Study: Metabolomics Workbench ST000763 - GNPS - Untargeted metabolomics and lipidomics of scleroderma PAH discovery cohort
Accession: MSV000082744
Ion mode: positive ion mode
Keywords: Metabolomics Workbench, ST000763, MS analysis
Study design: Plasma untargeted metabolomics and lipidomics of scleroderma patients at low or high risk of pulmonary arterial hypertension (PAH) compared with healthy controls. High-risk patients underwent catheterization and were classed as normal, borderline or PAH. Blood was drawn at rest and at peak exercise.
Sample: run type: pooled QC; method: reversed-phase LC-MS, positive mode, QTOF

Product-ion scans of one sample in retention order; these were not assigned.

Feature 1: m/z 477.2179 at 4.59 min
strong (>30%): 417.1580 335.1763 361.0960 279.1138
medium (5-30%): 271.2060 223.0514 305.0329 215.1428 477.2151 243.1735

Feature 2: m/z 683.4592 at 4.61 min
strong (>30%): 623.3169
medium (5-30%): 511.1902 567.2505 510.1847 622.3166 624.4359 566.2488 500.4447
weak (<5%): 454.1249 621.3137

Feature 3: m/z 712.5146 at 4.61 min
strong (>30%): 621.3110 694.3580 88.1131 643.2850 643.3063 644.2905
medium (5-30%): 89.1178 565.2321 623.3141 571.4125

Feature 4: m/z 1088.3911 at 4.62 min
strong (>30%): 616.1766 1088.3853
medium (5-30%): 644.2921
weak (<5%): 467.2422 643.2849 468.2481 621.3105

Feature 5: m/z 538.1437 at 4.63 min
strong (>30%): 521.1147 281.0517 223.0637 538.1453 207.0304 503.1166
medium (5-30%): 299.0615 503.0913 297.0831 326.9751

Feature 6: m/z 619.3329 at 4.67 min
strong (>30%): 431.1356 560.1733 546.1832
medium (5-30%): 560.1592

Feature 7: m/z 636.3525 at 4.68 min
strong (>30%): 621.3149 619.2779
medium (5-30%): 619.1924 565.1902 621.2764 565.2388 619.2993 219.1750
weak (<5%): 219.1638

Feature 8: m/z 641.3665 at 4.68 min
strong (>30%): 624.3183
medium (5-30%): 568.2576 512.1948 511.1909 567.2561
weak (<5%): 623.3150 455.1284 456.1310

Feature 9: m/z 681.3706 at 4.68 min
strong (>30%): 621.3087 565.2473 509.1844
medium (5-30%): 335.1777 453.1228 681.3729 279.1151 271.2064 223.0519
weak (<5%): 622.3223

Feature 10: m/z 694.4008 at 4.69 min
strong (>30%): 694.3987
medium (5-30%): 621.3079 579.5320 74.0984
weak (<5%): 184.0733 565.2480 509.1812 659.4465 279.1176

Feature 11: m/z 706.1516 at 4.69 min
strong (>30%): 373.0979 357.0674 431.0919 447.1160 671.1696 646.2933 433.0826 359.0692 432.0875 449.1130

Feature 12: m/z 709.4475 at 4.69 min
strong (>30%): 88.1138
medium (5-30%): 89.1169
weak (<5%): 707.1520 621.3087

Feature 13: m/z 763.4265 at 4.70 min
strong (>30%): 763.4254 143.1533 143.1182 703.2961
medium (5-30%): 616.1797 643.2963 719.3148 722.2592 621.3102
weak (<5%): 184.0737

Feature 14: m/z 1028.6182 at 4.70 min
strong (>30%): 621.3093 638.3360
medium (5-30%): 1028.6034 565.2457 509.1825

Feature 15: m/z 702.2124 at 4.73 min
strong (>30%): 702.2138 355.0713 371.1024 429.0897 445.1212 341.0190
medium (5-30%): 281.0519 667.1746 223.0640 266.9997

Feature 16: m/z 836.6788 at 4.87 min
strong (>30%): 429.3718 836.6735 165.0912
medium (5-30%): 446.3996 819.5175 739.5406
weak (<5%): 818.5649 184.0731

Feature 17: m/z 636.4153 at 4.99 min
strong (>30%): 619.2946 636.4163
medium (5-30%): 88.1134 563.2283 257.1933
weak (<5%): 576.3220 303.1487

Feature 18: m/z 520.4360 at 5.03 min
strong (>30%): 520.4404 88.1139
medium (5-30%): 414.2731 503.3113 130.1719
weak (<5%): 102.1263 88.0822 503.3258 503.3454 184.0686

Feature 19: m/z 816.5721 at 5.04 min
strong (>30%): 816.5717
medium (5-30%): 729.5222 184.0725 758.5709 514.4489 756.5417
weak (<5%): 798.5885 756.5763 782.5178 756.4284

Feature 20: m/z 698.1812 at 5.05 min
strong (>30%): 639.4567 515.4647
medium (5-30%): 638.4532 514.4595 638.1583 698.1822

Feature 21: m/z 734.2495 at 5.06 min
strong (>30%): 616.1761 676.5471
medium (5-30%): 674.2290 184.0733 734.2525 675.5439

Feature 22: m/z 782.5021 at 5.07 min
strong (>30%): 782.5050 697.5219
medium (5-30%): 638.4501 514.4612 684.5664
weak (<5%): 184.0734 617.4014 720.5096 764.5739

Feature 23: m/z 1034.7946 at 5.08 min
strong (>30%): 697.5224 1034.7927
medium (5-30%): 638.4534 698.5327 644.2985
weak (<5%): 514.4641

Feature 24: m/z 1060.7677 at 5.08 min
strong (>30%): 1060.7599 697.5359
medium (5-30%): 697.5015 638.4474 698.5156 670.4703 698.5508 670.4574 653.4367 385.3009

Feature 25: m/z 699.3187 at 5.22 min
strong (>30%): 639.1651
medium (5-30%): 595.1786 522.1437 682.3926 638.1653 184.0711 640.4666 595.1561 657.1828 697.5477

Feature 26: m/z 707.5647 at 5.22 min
strong (>30%): 707.5677
medium (5-30%): 648.4904 524.5017
weak (<5%): 500.4926 494.4921 184.0722

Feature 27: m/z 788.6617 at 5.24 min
strong (>30%): 701.5585
medium (5-30%): 184.0734 788.6556

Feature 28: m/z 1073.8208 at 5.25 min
strong (>30%): 723.5421 1073.8145
medium (5-30%): 664.4705 724.5493
weak (<5%): 540.4750

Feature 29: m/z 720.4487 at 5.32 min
strong (>30%): 621.3463 720.4434
medium (5-30%): 616.1733

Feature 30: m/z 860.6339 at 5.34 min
strong (>30%): 842.5984 518.4929 600.5059
medium (5-30%): 262.2528 536.5051 599.5048 500.4827 680.5422
weak (<5%): 313.2730 413.2673

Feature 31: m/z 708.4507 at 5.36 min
strong (>30%): 88.1135 621.3455
medium (5-30%): 650.4277 184.0744
weak (<5%): 691.3483

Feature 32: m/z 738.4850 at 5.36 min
strong (>30%): 738.4904
medium (5-30%): 721.5242 88.1130 549.4887
weak (<5%): 703.5062 545.4958 281.2482 184.0743 711.5434 421.2632

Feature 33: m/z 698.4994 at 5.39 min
strong (>30%): 698.4989
medium (5-30%): 638.1550 653.4398 119.0863 594.1745
weak (<5%): 533.3544 656.1805 521.1505 579.1495 385.2876

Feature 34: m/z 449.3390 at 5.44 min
strong (>30%): 449.3411 59.0635
medium (5-30%): 431.3820
weak (<5%): 350.3405 165.0901

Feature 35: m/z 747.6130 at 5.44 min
strong (>30%): 689.5579 184.0733

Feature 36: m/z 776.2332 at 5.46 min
strong (>30%): 776.2303 371.1017 355.0705 445.1199 429.0897
medium (5-30%): 281.0517 741.1944 503.1076 341.0186 223.0639

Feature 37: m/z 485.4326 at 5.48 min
strong (>30%): 485.4323 59.0636
medium (5-30%): 467.3514
weak (<5%): 88.1142

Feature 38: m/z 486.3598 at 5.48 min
strong (>30%): 486.3586 88.1139
medium (5-30%): 59.0648
weak (<5%): 399.2436 60.0884 469.3423

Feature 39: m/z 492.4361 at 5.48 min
strong (>30%): 102.1288
medium (5-30%): 475.2955 363.1672 429.3768
weak (<5%): 447.3491 100.1114 419.2386

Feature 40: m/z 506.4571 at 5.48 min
strong (>30%): 506.4577 88.1135 59.0605 250.2509
medium (5-30%): 268.2677 115.0855 489.3778 489.4247 60.0855 116.1451

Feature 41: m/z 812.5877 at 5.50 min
strong (>30%): 754.5381 812.5905
medium (5-30%): 184.0730 752.5151
weak (<5%): 627.5247

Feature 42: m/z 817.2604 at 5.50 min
strong (>30%): 817.2595 730.5388
medium (5-30%): 59.0633 219.1740 184.0733
weak (<5%): 800.5159 179.1066

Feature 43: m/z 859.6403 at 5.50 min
strong (>30%): 413.2658
medium (5-30%): 469.3322 469.3548 777.5331
weak (<5%): 801.6493 599.5065 100.1134 752.5348 59.0640

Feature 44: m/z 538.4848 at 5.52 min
strong (>30%): 538.4856 88.1136 451.3772
medium (5-30%): 409.3386 521.4550 451.3956 521.4437 177.0926
weak (<5%): 307.2286 179.1102

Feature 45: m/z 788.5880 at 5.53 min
strong (>30%): 730.5394 788.5867
medium (5-30%): 184.0732
weak (<5%): 599.5049

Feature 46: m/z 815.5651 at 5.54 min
strong (>30%): 815.5549
medium (5-30%): 219.1743 757.5541 233.1908
weak (<5%): 756.4742 184.0749 609.2733 798.5391 632.4791 803.5382

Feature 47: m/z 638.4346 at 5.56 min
strong (>30%): 638.4348 621.3104
medium (5-30%): 88.1137 509.1850 565.2483
weak (<5%): 453.1200 335.1774 279.1160

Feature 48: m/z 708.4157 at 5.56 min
strong (>30%): 708.4144
medium (5-30%): 88.1136
weak (<5%): 184.0742 649.5081

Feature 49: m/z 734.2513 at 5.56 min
strong (>30%): 616.1773
medium (5-30%): 674.2281 734.2576 638.1608
weak (<5%): 572.5267

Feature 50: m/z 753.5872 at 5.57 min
strong (>30%): 753.5850 184.0731
medium (5-30%): 694.4433 570.4562
weak (<5%): 548.4753 569.4543 693.4266 751.1783 666.5239 146.9801

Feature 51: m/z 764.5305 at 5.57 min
strong (>30%): 617.1779
medium (5-30%): 575.5062 184.0730 616.1810 704.2832 579.5374
weak (<5%): 747.5323 623.4919 747.5590 705.4379

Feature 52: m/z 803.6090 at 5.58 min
strong (>30%): 219.1746 220.1780 786.5323 221.1812
medium (5-30%): 730.4705 744.4670 620.4729
weak (<5%): 203.1436 413.2659

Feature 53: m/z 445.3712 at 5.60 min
strong (>30%): 445.3675 428.3778
medium (5-30%): 185.1183 186.1206 427.3484 403.3603 316.2578 165.0929 298.2449
weak (<5%): 417.3839

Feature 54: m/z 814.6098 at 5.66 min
strong (>30%): 756.5530
medium (5-30%): 184.0733 755.4599
weak (<5%): 631.4707

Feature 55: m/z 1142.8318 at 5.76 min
strong (>30%): 703.5696 725.5427 1142.8435 780.5532
medium (5-30%): 802.5235 781.5599 806.5833 184.0706 726.5634 725.5739

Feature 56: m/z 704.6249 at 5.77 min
strong (>30%): 184.0735 185.0759
medium (5-30%): 686.5680 125.0006 702.3322
weak (<5%): 86.0988

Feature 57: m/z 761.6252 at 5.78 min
strong (>30%): 703.5735
medium (5-30%): 184.0735 761.6213

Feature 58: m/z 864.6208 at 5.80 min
strong (>30%): 806.5683 864.6274 846.6187
medium (5-30%): 522.5162 521.5123 184.0732 520.5089 264.2694 265.2718
weak (<5%): 540.5245

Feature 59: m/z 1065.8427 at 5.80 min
strong (>30%): 703.5750 725.5580 1065.8466
medium (5-30%): 184.0744 666.4866
weak (<5%): 542.4813

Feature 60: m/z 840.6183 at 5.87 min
strong (>30%): 782.5688
medium (5-30%): 840.6179 184.0739

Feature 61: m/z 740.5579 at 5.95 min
strong (>30%): 740.5497 599.5023
medium (5-30%): 184.0733

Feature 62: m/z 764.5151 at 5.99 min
strong (>30%): 184.0741 623.5034
weak (<5%): 337.2764 706.5847

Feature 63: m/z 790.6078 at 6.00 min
strong (>30%): 732.5533
medium (5-30%): 369.3512 184.0740 404.3893
weak (<5%): 649.5199

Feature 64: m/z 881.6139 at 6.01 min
strong (>30%): 604.5380
medium (5-30%): 603.5352 864.5692

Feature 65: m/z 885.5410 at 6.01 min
strong (>30%): 885.5391
medium (5-30%): 604.5344 603.5374 784.5760
weak (<5%): 283.0055 605.5657 262.0614 283.0207 184.0707 798.6067

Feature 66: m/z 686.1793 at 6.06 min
strong (>30%): 686.1834 355.0692
medium (5-30%): 371.0998 429.0875 281.0524 223.0634 297.0832 267.0000
weak (<5%): 341.0171 373.0838

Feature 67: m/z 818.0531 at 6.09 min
strong (>30%): 759.5714 184.0746
medium (5-30%): 782.5751 760.5698 783.5668 758.5753 805.5636 818.0465 758.5533 785.5879

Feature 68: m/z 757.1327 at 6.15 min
strong (>30%): 184.0743
medium (5-30%): 185.0823 186.0800 568.5332

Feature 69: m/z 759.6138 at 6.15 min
strong (>30%): 184.0725 185.0746
medium (5-30%): 757.1492 125.0002 184.9608 184.8575
weak (<5%): 497.3429 86.0978 496.3405

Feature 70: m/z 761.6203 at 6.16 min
strong (>30%): 184.0733 185.0764 186.0780
medium (5-30%): 187.0806 759.1472
weak (<5%): 125.0002

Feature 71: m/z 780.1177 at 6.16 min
strong (>30%): 759.5733 758.5700 760.5767 184.0724
medium (5-30%): 721.4792 597.4853
weak (<5%): 185.0763

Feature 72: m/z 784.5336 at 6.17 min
strong (>30%): 184.0729 185.0761
medium (5-30%): 186.0774 782.0662
weak (<5%): 125.0000

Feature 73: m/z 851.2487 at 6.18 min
strong (>30%): 851.2466
medium (5-30%): 356.0707 355.0717 371.1029 446.1233 816.2170 372.0990 429.0907 341.0173 297.0815

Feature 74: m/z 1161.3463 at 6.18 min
strong (>30%): 782.5612 1161.3311 758.5724 780.5517 781.5530 759.5696
medium (5-30%): 805.5534 804.5381 783.5704 806.5718

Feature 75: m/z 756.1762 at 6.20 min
strong (>30%): 184.0737
medium (5-30%): 185.0760

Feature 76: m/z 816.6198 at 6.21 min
strong (>30%): 758.5688 816.6132
medium (5-30%): 184.0732 808.5864

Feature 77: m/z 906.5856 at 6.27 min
strong (>30%): 629.5482
medium (5-30%): 889.5798
weak (<5%): 846.5295 808.5811

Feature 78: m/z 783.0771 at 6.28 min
strong (>30%): 184.0735
medium (5-30%): 758.5627 781.5479 185.0759 780.5573 759.5673

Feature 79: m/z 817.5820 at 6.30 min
strong (>30%): 759.5697 808.5843 809.5928 184.0739
medium (5-30%): 784.5820 785.5887 185.0779 632.5602
weak (<5%): 758.5856 758.5638

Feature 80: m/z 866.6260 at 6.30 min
strong (>30%): 808.5834 866.6359
medium (5-30%): 184.0735

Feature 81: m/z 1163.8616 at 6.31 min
strong (>30%): 784.5846 785.5873 758.5723
medium (5-30%): 759.5627 184.0733
weak (<5%): 747.5757 808.5760 786.5908

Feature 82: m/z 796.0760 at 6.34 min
strong (>30%): 784.5843 184.0734 785.5855
medium (5-30%): 796.0760 747.4913 623.4967 748.4950 790.5735 624.5037
weak (<5%): 786.5890

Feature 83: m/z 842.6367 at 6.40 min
strong (>30%): 784.5844
medium (5-30%): 842.6362 184.0740

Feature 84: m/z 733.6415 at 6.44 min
strong (>30%): 184.0733 185.0761
medium (5-30%): 186.0778 715.6002

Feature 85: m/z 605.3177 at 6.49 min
strong (>30%): 605.3148
medium (5-30%): 575.3048 117.0110
weak (<5%): 403.2291 347.1767

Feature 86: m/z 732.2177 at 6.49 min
strong (>30%): 184.0733
medium (5-30%): 185.0766 714.5971
weak (<5%): 125.0006

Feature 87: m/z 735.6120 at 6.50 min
strong (>30%): 184.0733 185.0763
medium (5-30%): 733.2230 125.0004

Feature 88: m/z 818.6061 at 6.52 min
strong (>30%): 818.6012
medium (5-30%): 184.0732 760.5821
weak (<5%): 815.9899

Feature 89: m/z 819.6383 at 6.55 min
strong (>30%): 761.5898 184.0743
medium (5-30%): 760.5853 185.0780
weak (<5%): 810.6000 811.6046

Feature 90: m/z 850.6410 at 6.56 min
strong (>30%): 763.5957 762.5934 792.5898
medium (5-30%): 184.0746 761.5851
weak (<5%): 185.0761 186.0758 626.5306 782.5837 761.6052

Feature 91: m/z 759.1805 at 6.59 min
strong (>30%): 184.0735
medium (5-30%): 185.0764
weak (<5%): 186.0779

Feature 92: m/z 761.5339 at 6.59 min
strong (>30%): 184.0726 185.0748
medium (5-30%): 759.1575 125.0002 184.9616
weak (<5%): 86.0982 497.3426 184.8561 496.3383

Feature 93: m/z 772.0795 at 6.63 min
strong (>30%): 184.0739 760.5838 761.5898
medium (5-30%): 772.0759 185.0769 723.4955 724.4928 599.5002
weak (<5%): 600.5052 125.0007

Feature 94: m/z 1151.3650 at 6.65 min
strong (>30%): 760.5876 782.5669 1151.3578
medium (5-30%): 748.5831 761.5884 184.0755 723.5040
weak (<5%): 733.5889

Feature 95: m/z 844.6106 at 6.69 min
strong (>30%): 786.5983
medium (5-30%): 184.0733

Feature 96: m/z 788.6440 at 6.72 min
strong (>30%): 184.0737 185.0767
medium (5-30%): 186.0786 786.0870 125.0011

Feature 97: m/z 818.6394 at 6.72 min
strong (>30%): 810.5979 184.0737
medium (5-30%): 760.5831

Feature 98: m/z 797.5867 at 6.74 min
strong (>30%): 786.5988 184.0733
medium (5-30%): 749.5032 787.6025 185.0776 788.6086 625.5242
weak (<5%): 186.0787 789.6246

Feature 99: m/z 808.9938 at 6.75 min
strong (>30%): 788.6042 787.6031 184.0732 749.5109 625.5145 789.6057 786.6030
medium (5-30%): 790.6135 603.5308 185.0771

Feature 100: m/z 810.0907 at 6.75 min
strong (>30%): 184.0732
weak (<5%): 124.9999 808.0099 808.5798 786.6016
